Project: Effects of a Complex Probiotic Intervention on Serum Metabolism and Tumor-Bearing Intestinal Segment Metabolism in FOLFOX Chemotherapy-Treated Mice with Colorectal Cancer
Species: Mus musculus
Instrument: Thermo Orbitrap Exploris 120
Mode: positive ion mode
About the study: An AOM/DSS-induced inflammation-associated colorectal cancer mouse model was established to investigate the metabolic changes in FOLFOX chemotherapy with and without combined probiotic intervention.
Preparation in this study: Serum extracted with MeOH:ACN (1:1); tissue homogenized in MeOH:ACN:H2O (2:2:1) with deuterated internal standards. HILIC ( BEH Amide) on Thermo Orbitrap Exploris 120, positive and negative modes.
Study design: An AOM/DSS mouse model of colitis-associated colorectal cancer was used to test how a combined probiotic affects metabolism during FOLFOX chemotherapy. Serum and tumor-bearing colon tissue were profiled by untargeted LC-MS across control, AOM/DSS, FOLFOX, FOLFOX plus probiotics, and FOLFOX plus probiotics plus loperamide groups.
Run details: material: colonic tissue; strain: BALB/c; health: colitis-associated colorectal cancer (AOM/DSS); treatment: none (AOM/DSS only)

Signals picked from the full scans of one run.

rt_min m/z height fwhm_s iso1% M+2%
0.28 380.337 4.0e6 5 24 -
0.28 353.268 3.1e6 3 - -
0.28 385.274 2.8e6 2 - -
0.29 460.269 4.9e7 3 28 -
0.29 415.211 3.5e7 3 27 -
0.29 432.238 2.3e7 2 27 -
0.29 453.167 1.6e7 3 - -
0.29 272.258 1.3e7 2 - -
0.29 437.193 8.2e6 3 - -
0.29 838.559 8.1e6 2 56 -
0.29 265.201 6.2e6 2 - -
0.29 468.389 5.2e6 5 - -
0.29 836.543 5.1e6 2 - -
0.29 840.573 5.0e6 2 51 -
0.29 337.273 4.5e6 4 - -
0.29 279.216 4.3e6 2 - -
0.29 296.243 2.7e6 3 - -
0.29 842.588 2.6e6 2 - -
0.30 146.117 3.1e7 2 - -
0.30 245.186 1.5e7 2 - -
0.30 790.559 1.2e7 2 48 -
0.30 180.102 9.2e6 2 10 -
0.30 792.574 8.9e6 2 44 -
0.30 339.289 6.4e6 3 20 -
0.30 788.544 4.4e6 2 - -
0.30 512.415 4.3e6 3 - -
0.30 326.253 4.0e6 3 - -
0.30 282.227 3.7e6 3 - -
0.30 86.096 3.5e6 3 - -
0.30 340.269 3.5e6 3 - -
0.30 556.442 2.9e6 3 - -
0.30 294.242 2.8e6 3 - -
0.30 268.212 2.6e6 7 - -
0.31 189.066 7.3e7 2 11 -
0.31 237.123 5.2e7 2 - -
0.31 74.096 2.1e7 8 - -
0.31 228.196 1.9e7 3 14 -
0.31 316.223 1.8e7 3 - -
0.31 372.293 1.2e7 3 - -
0.31 251.185 1.1e7 3 13 -
0.31 295.211 9.0e6 2 - -
0.31 251.139 7.7e6 2 - -
0.31 371.281 7.4e6 3 - -
0.31 309.227 5.7e6 3 - -
0.31 317.193 5.4e6 2 - -
0.31 368.262 4.7e6 3 27 -
0.31 161.071 4.2e6 2 - -
0.31 273.167 4.1e6 2 - -
0.31 159.055 4.1e6 3 - -
0.31 312.238 3.7e6 3 - -
0.31 303.232 3.7e6 3 23 -
0.31 172.063 3.5e6 2 - -
0.31 321.242 3.5e6 3 - -
0.31 331.209 3.4e6 3 - -
0.31 132.102 3.3e6 3 - -
0.31 343.226 3.0e6 3 - -
0.31 329.149 2.5e6 3 - -
0.31 319.226 2.4e6 3 - -
0.32 221.095 1.2e7 4 7 4
0.32 237.169 1.1e7 4 - -
0.32 281.196 4.1e6 5 - -
0.32 172.133 4.0e6 4 - -
0.34 191.081 3.0e7 4 10 -
0.35 245.136 3.1e6 5 11 -
0.36 74.096 1.8e7 8 - -
0.36 189.123 6.4e6 5 9 -
0.37 223.154 7.0e6 5 11 -
0.37 267.134 4.6e6 6 13 -
0.38 233.128 1.5e7 5 14 -
0.38 203.139 1.4e7 6 - -
0.38 104.070 9.4e6 3 4 -
0.38 265.121 2.9e6 5 13 -
0.39 173.071 1.9e7 3 11 -
0.39 233.149 1.9e7 4 11 1
0.39 267.180 3.8e6 3 11 -
0.39 175.086 3.4e6 3 12 -
0.39 243.170 2.5e6 3 - -
0.40 253.118 9.0e6 4 13 -
0.40 330.337 7.6e6 3 21 -
0.40 209.138 7.2e6 3 10 -
0.40 358.368 4.7e6 3 23 -
0.40 134.081 3.6e6 3 - -
0.40 231.120 3.1e6 3 - -
0.41 385.212 1.3e7 2 24 -
0.41 766.559 9.2e6 3 49 13
0.41 344.262 7.2e6 2 24 -
0.41 90.055 6.6e6 3 - -
0.41 370.277 5.9e6 3 22 -
0.41 409.271 5.5e6 3 20 -
0.41 577.519 3.1e6 3 - -
0.41 332.218 2.9e6 3 - -
0.41 430.270 2.9e6 3 - -
0.41 792.575 2.4e6 3 47 -
0.42 274.273 6.7e8 3 17 1
0.42 219.134 3.2e6 5 9 -
0.44 318.300 8.2e6 3 18 -
0.45 700.572 3.2e6 3 47 16
0.46 195.122 2.3e7 3 8 1
0.46 217.104 1.1e7 3 9 -
0.46 175.107 8.7e6 3 7 -
